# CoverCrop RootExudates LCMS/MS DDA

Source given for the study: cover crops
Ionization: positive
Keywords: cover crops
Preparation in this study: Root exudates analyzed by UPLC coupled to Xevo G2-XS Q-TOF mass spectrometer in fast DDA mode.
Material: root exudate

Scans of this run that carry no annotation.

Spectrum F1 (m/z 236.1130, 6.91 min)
[221.120,100%]|[222.123,13%]|[220.119,8%]|[220.108,6%]|[222.142,4%]

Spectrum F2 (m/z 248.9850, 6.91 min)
[233.993,100%]|[148.022,30%]|[235.141,16%]|[191.995,13%]|[149.030,10%]|
[202.020,9%]|[235.132,9%]|[234.993,6%]|[117.067,6%]|[117.057,5%]|
[205.997,5%]|[222.133,4%]|[231.010,4%]|[234.134,4%]|[176.012,4%]

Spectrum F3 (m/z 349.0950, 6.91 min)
[158.969,100%]|[119.044,77%]|[289.106,22%]|[189.051,21%]|[233.039,16%]|
[290.112,8%]|[130.974,7%]|[181.022,6%]|[215.034,6%]|[155.076,6%]|
[123.079,5%]|[267.141,5%]|[91.061,5%]|[308.098,5%]|[303.122,5%]|
[289.084,5%]|[257.044,5%]

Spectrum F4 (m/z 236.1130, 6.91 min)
[221.120,100%]|[222.122,9%]|[220.115,6%]

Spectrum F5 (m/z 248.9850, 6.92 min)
[233.993,100%]|[148.021,34%]|[148.031,18%]|[235.146,16%]|[235.132,16%]|
[234.131,14%]|[162.003,13%]|[147.013,12%]|[206.095,9%]|[231.019,8%]|
[191.995,7%]|[170.045,7%]|[149.024,6%]|[176.018,6%]|[220.113,6%]|
[133.017,6%]|[191.074,6%]|[149.906,5%]|[202.020,5%]|[232.980,5%]|
[203.029,5%]|[91.056,4%]

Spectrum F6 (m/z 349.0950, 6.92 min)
[158.967,100%]|[119.044,68%]|[233.039,35%]|[119.052,18%]|[289.102,14%]|
[189.052,12%]|[229.046,9%]|[130.968,8%]|[257.036,6%]|[267.112,5%]|
[189.064,4%]

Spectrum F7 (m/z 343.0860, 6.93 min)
[225.044,100%]|[180.005,56%]|[197.049,35%]|[283.096,33%]|[147.990,25%]|
[157.005,22%]|[297.171,21%]|[149.994,20%]|[150.970,18%]|[261.139,18%]|
[156.994,18%]|[207.039,14%]|[230.978,13%]|[220.957,12%]|[261.152,12%]|
[240.048,12%]|[283.083,12%]|[112.975,12%]|[325.095,12%]|[324.243,11%]|
[130.981,11%]|[227.025,10%]

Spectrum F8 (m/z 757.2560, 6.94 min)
[453.115,100%]|[327.143,62%]|[454.124,32%]|[328.147,10%]|[757.248,8%]

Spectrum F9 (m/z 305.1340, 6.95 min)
[139.004,100%]|[129.019,63%]|[111.004,21%]|[111.011,17%]|[69.000,9%]|
[140.005,8%]|[141.027,7%]|[111.018,6%]|[130.021,6%]|[305.137,4%]

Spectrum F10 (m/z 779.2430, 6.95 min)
[349.125,100%]|[475.105,20%]|[350.130,8%]|[476.110,7%]

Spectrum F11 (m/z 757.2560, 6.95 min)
[327.144,100%]|[453.111,91%]|[454.118,38%]|[453.129,36%]|[657.430,18%]|
[328.144,12%]|[544.195,11%]|[739.241,9%]|[453.199,9%]|[722.182,9%]|
[624.474,8%]|[492.123,7%]|[454.089,6%]|[315.165,6%]|[591.111,6%]|
[355.353,6%]|[685.912,6%]|[493.227,5%]|[411.140,5%]|[725.472,5%]|
[533.371,4%]|[668.245,4%]

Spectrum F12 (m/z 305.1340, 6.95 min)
[129.020,100%]|[139.000,90%]|[111.009,57%]|[139.009,48%]|[219.174,12%]|
[235.097,12%]|[144.083,10%]|[196.181,10%]|[205.118,9%]|[95.060,8%]|
[232.218,8%]|[185.137,8%]|[130.029,7%]|[141.027,7%]|[201.166,7%]|
[218.987,6%]|[158.063,6%]|[240.236,6%]|[250.076,6%]|[176.948,6%]|
[215.172,6%]|[193.085,6%]

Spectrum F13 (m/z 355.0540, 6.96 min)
[297.045,100%]|[149.022,36%]|[297.030,31%]|[209.178,15%]|[146.009,14%]|
[149.032,12%]|[189.990,12%]|[170.153,11%]|[216.021,10%]|[114.091,10%]|
[95.091,10%]|[100.113,10%]|[255.870,10%]|[252.052,10%]|[133.100,9%]|
[196.171,8%]|[279.037,8%]|[351.292,8%]|[297.078,8%]|[125.022,8%]|
[121.026,7%]|[260.097,7%]

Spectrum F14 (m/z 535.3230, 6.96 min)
[316.226,100%]|[433.036,98%]|[325.152,90%]|[453.216,88%]|[161.071,81%]|
[261.021,81%]|[470.363,76%]|[449.736,66%]|[131.070,64%]|[473.273,63%]|
[112.113,60%]|[494.310,58%]|[384.169,55%]|[469.096,52%]|[235.163,51%]|
[463.875,49%]|[323.141,48%]|[518.351,48%]|[279.725,46%]|[479.247,46%]|
[298.794,45%]|[354.306,45%]

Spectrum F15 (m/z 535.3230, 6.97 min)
[475.680,100%]|[235.100,58%]|[477.172,42%]|[378.198,37%]|[475.096,37%]|
[475.115,37%]|[416.260,35%]|[336.247,33%]|[518.232,33%]|[337.017,32%]|
[215.113,31%]|[457.174,30%]|[435.001,26%]|[197.094,26%]|[198.059,26%]|
[413.810,25%]|[472.108,25%]|[470.311,24%]|[161.105,23%]|[296.246,23%]|
[250.063,22%]|[253.074,22%]

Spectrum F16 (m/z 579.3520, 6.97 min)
[481.866,100%]|[317.165,92%]|[562.393,80%]|[397.315,69%]|[467.127,66%]|
[519.093,66%]|[563.288,63%]|[570.692,62%]|[479.225,52%]|[114.090,51%]|
[235.086,49%]|[67.931,48%]|[353.143,48%]|[569.315,48%]|[226.183,46%]|
[375.100,46%]|[493.165,46%]|[436.997,45%]|[490.112,45%]|[504.233,45%]|
[569.806,45%]|[286.186,43%]

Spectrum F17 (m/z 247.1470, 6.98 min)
[124.086,100%]|[148.084,47%]|[149.075,45%]|[245.045,36%]|[176.052,35%]|
[134.095,31%]|[232.125,31%]|[105.069,30%]|[105.037,22%]|[192.092,22%]|
[192.178,21%]|[161.068,19%]|[164.894,18%]|[147.082,17%]|[160.121,17%]|
[173.132,16%]|[174.034,16%]|[203.036,16%]|[93.065,15%]|[124.097,15%]|
[127.955,15%]|[136.985,15%]

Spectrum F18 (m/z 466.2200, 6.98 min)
[269.320,100%]|[144.077,97%]|[424.243,97%]|[131.087,94%]|[393.210,84%]|
[322.258,73%]|[324.199,70%]|[347.203,70%]|[353.210,68%]|[275.205,65%]|
[130.074,63%]|[192.015,62%]|[209.171,62%]|[384.225,62%]|[260.123,60%]|
[210.160,54%]|[271.192,54%]|[226.025,51%]|[254.215,51%]|[262.152,51%]|
[177.118,49%]|[100.081,48%]

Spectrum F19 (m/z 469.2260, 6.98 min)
[388.210,100%]|[447.747,97%]|[381.111,76%]|[353.226,64%]|[196.172,60%]|
[243.234,55%]|[322.169,47%]|[251.210,45%]|[440.209,44%]|[382.124,38%]|
[369.222,37%]|[371.113,35%]|[381.082,35%]|[279.211,34%]|[341.934,33%]|
[174.973,31%]|[209.127,31%]|[229.098,31%]|[300.206,31%]|[351.155,31%]|
[351.779,31%]|[387.141,31%]

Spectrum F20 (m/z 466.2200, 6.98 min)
[365.703,100%]|[405.274,38%]|[266.239,35%]|[209.164,34%]|[299.197,34%]|
[244.166,33%]|[142.122,32%]|[349.192,32%]|[407.124,31%]|[260.184,31%]|
[437.241,30%]|[153.106,29%]|[407.247,29%]|[221.096,28%]|[249.086,28%]|
[325.114,27%]|[333.073,25%]|[213.771,24%]|[211.195,23%]|[259.087,23%]|
[379.047,23%]|[388.994,23%]

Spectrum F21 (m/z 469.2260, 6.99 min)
[385.247,100%]|[133.098,80%]|[333.696,73%]|[127.075,68%]|[422.925,65%]|
[354.968,61%]|[451.276,52%]|[339.295,49%]|[184.172,43%]|[201.168,43%]|
[289.118,43%]|[380.320,42%]|[387.157,42%]|[229.123,38%]|[426.227,38%]|
[114.097,37%]|[231.234,37%]|[271.087,37%]|[308.147,37%]|[211.057,36%]|
[351.112,35%]|[215.030,33%]

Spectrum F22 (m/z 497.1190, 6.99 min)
[251.091,100%]|[265.113,79%]|[296.751,55%]|[265.100,52%]|[446.314,41%]|
[229.046,41%]|[304.133,41%]|[443.232,41%]|[149.020,40%]|[351.205,31%]|
[305.264,29%]|[189.057,28%]|[353.241,28%]|[193.049,27%]|[149.004,26%]|
[204.991,26%]|[438.224,25%]|[465.231,25%]|[331.771,25%]|[211.048,24%]|
[296.257,24%]|[479.303,23%]

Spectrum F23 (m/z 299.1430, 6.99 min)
[172.078,100%]|[135.080,42%]|[217.089,9%]|[254.154,8%]|[129.072,7%]|
[107.047,7%]|[217.105,6%]|[282.161,5%]|[106.072,5%]|[282.150,5%]|
[107.054,4%]|[128.073,4%]|[192.147,4%]|[198.121,4%]|[200.069,4%]|
[217.181,4%]

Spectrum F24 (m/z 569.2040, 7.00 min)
[345.143,100%]|[529.145,54%]|[529.119,51%]|[247.073,35%]|[247.061,23%]|
[549.300,22%]|[363.151,19%]|[367.748,18%]|[467.271,17%]|[210.153,17%]|
[499.135,16%]|[305.119,15%]|[248.068,14%]|[291.778,13%]|[379.175,13%]|
[295.111,13%]|[410.215,12%]|[208.084,12%]|[234.041,12%]|[497.238,11%]|
[204.085,10%]|[346.143,10%]

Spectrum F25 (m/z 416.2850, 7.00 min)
[201.162,100%]|[371.235,31%]|[375.211,25%]|[100.112,24%]|[381.238,21%]|
[109.103,18%]|[271.205,18%]|[330.114,18%]|[313.199,16%]|[149.023,15%]|
[129.105,15%]|[236.179,14%]|[375.180,13%]|[201.174,13%]|[248.059,12%]|
[193.113,12%]|[398.216,11%]|[197.134,11%]|[318.227,10%]|[202.169,10%]|
[307.127,10%]|[281.229,9%]

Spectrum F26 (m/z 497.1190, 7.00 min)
[251.092,100%]|[265.109,93%]|[439.109,37%]|[149.024,33%]|[193.050,33%]|
[207.072,25%]|[469.221,22%]|[296.240,20%]|[479.295,20%]|[100.116,19%]|
[189.060,18%]|[439.736,18%]|[188.122,18%]|[260.111,18%]|[209.168,17%]|
[281.069,16%]|[240.199,15%]|[207.058,15%]|[274.085,14%]|[193.044,14%]|
[395.331,13%]|[379.317,13%]

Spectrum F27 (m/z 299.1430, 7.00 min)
[172.076,100%]|[135.082,51%]|[254.152,13%]|[217.096,12%]|[107.047,9%]|
[200.070,6%]|[254.162,6%]|[217.177,5%]|[128.063,5%]|[198.234,5%]|
[282.157,5%]|[193.056,5%]|[144.092,5%]|[105.075,4%]|[218.174,4%]

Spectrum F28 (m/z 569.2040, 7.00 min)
[345.141,100%]|[529.131,43%]|[247.082,23%]|[398.131,21%]|[468.109,20%]|
[529.154,16%]|[247.065,14%]|[393.103,14%]|[402.097,13%]|[344.308,11%]|
[272.119,11%]|[312.144,10%]|[299.186,10%]|[423.436,10%]|[507.116,10%]|
[210.147,9%]|[399.969,9%]|[537.203,9%]|[295.162,9%]|[329.062,9%]|
[351.232,9%]|[496.341,9%]

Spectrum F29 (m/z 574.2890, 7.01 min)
[574.281,100%]|[322.236,33%]|[533.809,23%]|[552.311,19%]|[175.134,16%]|
[557.266,16%]|[201.110,15%]|[199.029,15%]|[453.255,14%]|[545.783,14%]|
[361.791,13%]|[287.147,13%]|[133.079,12%]|[175.042,11%]|[523.794,11%]|
[196.107,11%]|[557.163,11%]|[348.938,10%]|[411.173,10%]|[565.755,10%]|
[248.106,10%]|[179.087,10%]

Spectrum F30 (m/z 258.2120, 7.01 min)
[198.222,100%]|[198.233,45%]|[198.212,35%]|[199.223,24%]|[199.105,19%]|
[57.068,18%]|[55.057,16%]|[161.067,15%]|[122.080,15%]|[122.024,13%]|
[188.067,11%]|[188.154,11%]|[212.109,11%]|[99.069,10%]|[79.059,10%]|
[202.150,10%]|[256.110,9%]|[240.153,8%]|[244.114,8%]|[215.170,8%]|
[231.158,8%]|[92.049,7%]

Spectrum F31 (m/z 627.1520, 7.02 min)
[229.048,100%]|[265.110,47%]|[413.125,31%]|[511.158,23%]|[207.061,22%]|
[215.057,22%]|[454.113,21%]|[413.141,19%]|[575.640,19%]|[287.224,16%]|
[586.409,16%]|[460.122,15%]|[537.192,15%]|[609.163,15%]|[445.294,15%]|
[582.318,15%]|[523.125,14%]|[421.113,14%]|[425.211,14%]|[574.412,14%]|
[596.344,14%]|[141.055,14%]

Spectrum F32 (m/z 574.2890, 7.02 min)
[535.253,100%]|[565.308,82%]|[566.333,72%]|[565.816,70%]|[306.166,63%]|
[133.091,55%]|[175.140,50%]|[377.658,50%]|[516.766,50%]|[545.289,49%]|
[474.196,48%]|[229.056,42%]|[323.234,42%]|[144.000,40%]|[475.149,40%]|
[114.095,36%]|[117.091,36%]|[366.682,36%]|[264.703,31%]|[399.147,31%]|
[427.287,29%]|[233.180,28%]

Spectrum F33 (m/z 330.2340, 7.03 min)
[116.071,100%]|[270.243,75%]|[271.246,10%]

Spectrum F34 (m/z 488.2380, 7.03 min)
[99.045,100%]|[207.068,66%]|[329.226,44%]|[259.179,43%]|[189.053,42%]|
[444.291,41%]|[448.126,41%]|[425.131,41%]|[163.106,39%]|[265.104,39%]|
[415.198,38%]|[453.298,38%]|[265.118,36%]|[286.062,35%]|[406.219,35%]|
[297.043,33%]|[425.213,31%]|[113.963,30%]|[289.199,30%]|[307.129,30%]|
[336.065,30%]|[107.087,28%]

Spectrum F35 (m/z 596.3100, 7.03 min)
[588.318,100%]|[587.322,99%]|[567.298,96%]|[210.115,72%]|[493.200,49%]|
[551.805,46%]|[269.229,43%]|[481.085,43%]|[579.153,43%]|[554.212,42%]|
[373.298,35%]|[184.129,33%]|[525.911,33%]|[486.119,32%]|[524.412,32%]|
[283.145,31%]|[327.091,31%]|[393.182,31%]|[580.135,31%]|[294.250,30%]|
[561.752,30%]|[202.056,29%]

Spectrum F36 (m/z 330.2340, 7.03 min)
[116.071,100%]|[270.243,85%]|[271.248,11%]

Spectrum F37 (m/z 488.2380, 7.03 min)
[340.002,100%]|[149.025,81%]|[265.105,68%]|[447.256,60%]|[253.142,59%]|
[207.067,55%]|[384.183,53%]|[149.037,49%]|[189.059,49%]|[318.348,45%]|
[246.723,44%]|[332.199,40%]|[431.207,40%]|[417.037,40%]|[445.241,38%]|
[433.186,37%]|[326.761,35%]|[349.197,35%]|[194.113,34%]|[265.121,31%]|
[442.797,31%]|[466.260,31%]

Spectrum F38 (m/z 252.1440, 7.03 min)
[237.153,100%]|[180.080,49%]|[222.124,34%]|[223.137,28%]|[194.102,27%]|
[79.062,21%]|[208.110,21%]|[194.093,18%]|[223.145,16%]|[196.109,15%]|
[236.824,13%]|[209.123,11%]|[236.140,11%]|[144.104,10%]|[105.114,10%]|
[195.108,10%]|[156.085,10%]|[171.063,9%]|[154.021,9%]|[224.064,7%]|
[236.042,7%]|[238.149,7%]

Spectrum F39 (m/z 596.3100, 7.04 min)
[567.312,100%]|[276.131,78%]|[446.218,47%]|[579.348,43%]|[394.314,39%]|
[473.130,38%]|[209.118,35%]|[500.254,34%]|[384.187,32%]|[587.315,32%]|
[587.977,30%]|[265.228,30%]|[459.167,26%]|[381.996,25%]|[587.824,25%]|
[536.171,24%]|[87.046,23%]|[481.270,23%]|[136.128,22%]|[442.154,22%]|
[566.213,22%]|[333.251,22%]

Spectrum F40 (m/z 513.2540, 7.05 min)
[419.117,100%]|[327.044,64%]|[330.995,60%]|[495.130,56%]|[491.293,52%]|
[120.045,51%]|[431.259,47%]|[287.120,46%]|[472.222,45%]|[455.038,44%]|
[114.088,43%]|[144.938,43%]|[472.194,43%]|[495.112,43%]|[229.146,40%]|
[455.147,40%]|[209.066,38%]|[410.115,36%]|[432.151,34%]|[473.213,33%]|
[407.257,32%]|[414.815,32%]

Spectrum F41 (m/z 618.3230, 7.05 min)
[618.324,100%]|[381.321,12%]|[216.058,11%]|[143.115,10%]|[533.126,10%]|
[610.312,7%]|[517.668,7%]|[189.091,6%]|[247.077,6%]|[308.223,6%]|
[447.717,6%]|[586.968,6%]|[600.257,6%]|[364.101,6%]|[565.919,6%]|
[467.398,6%]|[596.412,6%]|[589.817,5%]|[172.042,5%]|[347.080,5%]|
[537.207,5%]|[577.160,5%]

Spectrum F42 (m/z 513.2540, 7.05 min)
[291.182,100%]|[287.730,92%]|[173.090,86%]|[431.235,64%]|[443.219,50%]|
[164.112,48%]|[384.136,43%]|[353.183,40%]|[83.086,38%]|[447.703,38%]|
[159.999,35%]|[347.166,35%]|[177.071,34%]|[473.803,34%]|[396.269,33%]|
[486.706,33%]|[386.202,31%]|[427.157,31%]|[485.230,31%]|[491.250,31%]|
[228.930,30%]|[240.133,30%]

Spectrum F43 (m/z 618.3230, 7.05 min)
[618.329,100%]|[89.064,18%]|[445.118,9%]|[474.901,8%]|[207.149,7%]|
[192.142,6%]|[583.307,6%]|[578.124,6%]|[266.117,5%]|[479.192,5%]|
[587.759,5%]|[507.306,5%]|[538.371,5%]|[609.324,5%]|[88.113,5%]|
[342.113,5%]|[411.103,4%]|[445.259,4%]|[455.327,4%]|[467.171,4%]|
[558.338,4%]|[550.412,4%]

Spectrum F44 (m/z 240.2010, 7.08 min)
[95.086,100%]|[109.106,39%]|[109.099,29%]|[183.175,25%]|[85.103,21%]|
[71.085,18%]|[123.117,17%]|[83.086,16%]|[57.068,11%]|[158.105,9%]|
[93.068,9%]|[81.071,8%]|[72.098,8%]|[67.053,8%]|[139.110,8%]|
[211.139,8%]|[83.094,6%]|[210.134,6%]|[143.095,6%]|[200.237,5%]|
[184.183,5%]|[79.057,5%]

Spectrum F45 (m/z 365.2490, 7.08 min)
[307.274,100%]|[240.233,71%]|[262.213,22%]|[308.274,14%]|[126.050,14%]|
[126.058,13%]|[241.234,9%]|[263.216,5%]|[262.227,5%]|[348.166,5%]

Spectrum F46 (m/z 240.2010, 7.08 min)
[109.101,100%]|[95.089,97%]|[183.174,88%]|[95.084,66%]|[81.069,43%]|
[71.087,29%]|[85.102,29%]|[123.119,27%]|[57.070,27%]|[67.055,26%]|
[83.086,21%]|[165.160,13%]|[238.218,13%]|[97.101,13%]|[159.025,12%]|
[225.060,12%]|[184.179,11%]|[165.173,11%]|[142.915,10%]|[96.090,8%]|
[196.113,8%]|[150.044,8%]

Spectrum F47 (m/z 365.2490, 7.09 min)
[307.273,100%]|[240.233,74%]|[126.053,25%]|[262.211,19%]|[308.275,12%]|
[262.222,12%]|[241.233,7%]|[263.212,5%]|[279.129,4%]

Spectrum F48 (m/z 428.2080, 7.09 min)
[329.132,100%]|[330.136,12%]|[247.052,6%]|[204.050,4%]

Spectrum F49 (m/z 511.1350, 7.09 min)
[265.110,100%]|[207.061,13%]|[207.076,12%]|[266.106,9%]|[149.024,6%]|
[419.234,4%]

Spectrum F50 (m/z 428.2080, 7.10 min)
[329.133,100%]|[330.136,10%]|[387.162,6%]|[330.150,4%]|[149.028,4%]|
[205.057,4%]

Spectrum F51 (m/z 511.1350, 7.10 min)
[265.107,100%]|[207.065,13%]|[266.114,11%]|[247.057,7%]|[207.052,5%]|
[99.046,5%]|[402.235,4%]|[162.091,4%]

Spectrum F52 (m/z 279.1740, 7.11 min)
[201.047,100%]|[152.108,47%]|[197.130,27%]|[169.135,9%]|[124.115,5%]

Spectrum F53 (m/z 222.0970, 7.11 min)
[207.105,100%]|[206.099,23%]|[208.107,13%]|[179.086,8%]|[166.076,8%]|
[191.070,6%]|[175.165,6%]|[206.110,5%]

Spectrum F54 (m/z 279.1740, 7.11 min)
[201.046,100%]|[152.107,52%]|[197.129,21%]|[169.134,10%]|[202.050,10%]|
[173.051,5%]|[198.135,4%]

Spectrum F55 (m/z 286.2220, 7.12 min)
[129.057,100%]|[130.064,80%]|[255.961,48%]|[131.073,24%]|[158.061,16%]|
[159.073,12%]|[102.045,11%]|[255.972,10%]|[128.052,10%]|[160.072,5%]|
[241.204,4%]|[214.160,4%]|[159.062,4%]

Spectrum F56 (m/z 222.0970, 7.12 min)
[207.104,100%]|[207.116,20%]|[165.069,13%]|[191.072,12%]|[220.129,9%]|
[96.973,9%]|[192.083,8%]|[206.099,6%]|[171.053,5%]|[208.114,5%]|
[208.105,5%]|[152.060,4%]

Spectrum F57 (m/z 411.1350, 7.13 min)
[351.143,100%]|[353.070,56%]|[149.028,55%]|[353.084,44%]|[323.152,40%]|
[376.250,35%]|[335.034,33%]|[379.153,33%]|[176.043,28%]|[379.140,27%]|
[351.157,23%]|[359.792,19%]|[170.151,19%]|[375.348,17%]|[353.044,16%]|
[369.084,16%]|[153.975,16%]|[279.097,15%]|[393.238,15%]|[172.172,15%]|
[119.091,14%]|[330.228,14%]

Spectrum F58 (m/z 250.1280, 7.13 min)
[235.136,100%]|[236.137,16%]|[160.063,14%]|[175.085,8%]|[130.064,8%]|
[148.072,7%]|[160.077,7%]|[222.130,4%]|[221.117,4%]

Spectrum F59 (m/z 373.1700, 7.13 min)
[230.071,100%]|[242.193,64%]|[236.099,39%]|[290.217,39%]|[235.106,37%]|
[355.190,34%]|[319.182,32%]|[292.122,31%]|[149.017,30%]|[314.219,29%]|
[96.086,27%]|[239.041,27%]|[125.099,25%]|[335.268,25%]|[173.136,25%]|
[327.237,24%]|[135.117,23%]|[227.094,23%]|[235.090,23%]|[226.127,22%]|
[163.117,21%]|[257.152,21%]

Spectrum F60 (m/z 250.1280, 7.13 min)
[235.136,100%]|[160.066,15%]|[220.116,11%]|[236.139,11%]|[175.087,8%]|
[160.077,7%]|[222.126,6%]|[130.066,6%]|[207.105,5%]|[221.115,4%]
